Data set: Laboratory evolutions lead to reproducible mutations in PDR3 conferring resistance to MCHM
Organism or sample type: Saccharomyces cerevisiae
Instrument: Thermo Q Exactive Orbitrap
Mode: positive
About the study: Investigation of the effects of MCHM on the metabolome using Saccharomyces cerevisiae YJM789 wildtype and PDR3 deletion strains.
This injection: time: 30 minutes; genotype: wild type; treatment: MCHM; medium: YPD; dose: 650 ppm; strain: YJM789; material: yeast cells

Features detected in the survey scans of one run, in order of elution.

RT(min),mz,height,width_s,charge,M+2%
2.42,220.137,1.8e5,4,-,-
2.42,233.145,1.5e5,4,-,-
2.42,113.017,1.1e5,13,-,-
2.43,169.097,1.4e6,4,-,-
2.43,168.082,7.3e5,4,-,-
2.43,505.731,6.3e5,6,2,-
2.43,335.156,5.1e5,3,-,-
2.43,201.148,4.4e5,5,-,-
2.43,229.658,3.4e5,6,-,-
2.43,279.630,3.3e5,3,-,-
2.43,173.202,3.2e5,9,-,-
2.43,204.137,2.6e5,4,-,-
2.43,224.988,2.5e5,8,-,-
2.43,152.071,2.5e5,3,-,-
2.43,243.027,1.8e5,10,-,-
2.43,582.823,1.7e5,4,-,-
2.43,138.495,1.4e5,22,-,-
2.43,152.995,1.2e5,20,-,-
2.43,260.002,9.1e4,3,-,-
2.44,98.985,2.2e6,57,-,-
2.44,247.140,1.6e6,3,-,-
2.44,89.507,1.3e6,31,-,-
2.44,374.689,1.0e6,3,2,-
2.44,170.093,9.5e5,5,-,-
2.44,81.521,6.9e5,18,-,-
2.44,215.655,6.8e5,6,2,-
2.44,124.074,5.3e5,4,-,-
2.44,203.140,4.8e5,3,-,-
2.44,279.128,4.7e5,3,-,-
2.44,373.281,4.5e5,4,-,-
2.44,245.125,4.4e5,2,-,-
2.44,267.642,3.7e5,2,-,-
2.44,392.185,3.6e5,5,-,-
2.44,242.666,2.8e5,4,-,-
2.44,234.957,2.2e5,26,-,-
2.44,264.182,1.8e5,3,-,-
2.44,533.254,1.7e5,5,-,-
2.44,243.102,1.7e5,34,-,-
2.44,182.962,1.6e5,6,-,-
2.44,221.994,1.6e5,6,-,-
2.44,190.993,1.4e5,14,-,-
2.44,84.067,1.2e5,5,-,-
2.44,178.071,1.1e5,13,-,-
2.46,436.691,1.5e6,3,2,-
2.46,133.561,1.3e6,3,-,-
2.46,366.214,1.2e6,3,-,-
2.46,88.076,1.0e6,41,-,-
2.46,132.555,9.3e5,5,-,-
2.46,252.133,8.8e5,5,-,-
2.46,112.041,8.6e5,4,-,-
2.46,95.084,8.2e5,3,-,-
2.46,184.619,6.3e5,4,-,-
2.46,473.249,5.2e5,3,-,-
2.46,496.762,4.6e5,3,-,-
2.46,364.172,3.6e5,2,-,-
2.46,387.272,2.0e5,3,-,-
2.46,287.172,2.0e5,3,-,-
2.46,61.048,1.7e5,7,-,-
2.46,201.991,1.6e5,23,-,-
2.46,368.229,1.6e5,3,-,-
2.46,60.082,1.1e5,6,-,-
2.47,70.066,2.1e6,2,-,-
2.47,228.663,1.6e6,4,-,-
2.47,194.140,1.3e6,3,-,-
2.47,359.265,7.9e5,3,-,-
2.47,461.717,7.7e5,4,2,-
2.47,334.180,6.3e5,3,-,-
2.47,251.666,6.1e5,3,-,-
2.47,259.140,5.5e5,5,-,-
2.47,222.650,5.4e5,3,-,-
2.47,695.379,4.5e5,5,2,-
2.47,567.248,4.2e5,3,-,-
2.47,258.661,4.1e5,4,-,-
2.47,197.129,3.3e5,4,-,-
2.47,58.066,3.0e5,5,-,-
2.47,229.165,2.1e5,4,-,-
2.47,205.119,1.8e5,6,-,-
2.48,208.647,2.1e6,3,-,-
2.48,161.129,2.0e6,3,-,-
2.48,163.595,2.0e6,3,-,-
2.48,134.058,1.8e6,2,-,-
2.48,244.658,1.5e6,4,2,-
2.48,221.642,1.4e6,3,-,-
2.48,347.168,1.3e6,4,-,-
2.48,266.109,1.2e6,4,-,-
2.48,237.650,1.2e6,3,-,-
2.48,230.661,1.0e6,3,-,-
2.48,220.629,1.0e6,4,-,-
2.48,170.603,9.5e5,3,-,-
2.48,193.132,9.0e5,3,-,-
2.48,257.173,8.8e5,2,-,-
2.48,227.655,8.5e5,3,-,-
2.48,131.574,7.9e5,5,-,-
2.48,294.181,7.8e5,3,-,-
2.48,121.603,7.1e5,3,-,-
2.48,274.213,6.6e5,3,-,-
2.48,186.124,6.3e5,6,-,-
2.48,251.653,6.2e5,4,-,-
2.48,199.624,6.0e5,2,-,-
2.48,241.658,5.8e5,3,-,-
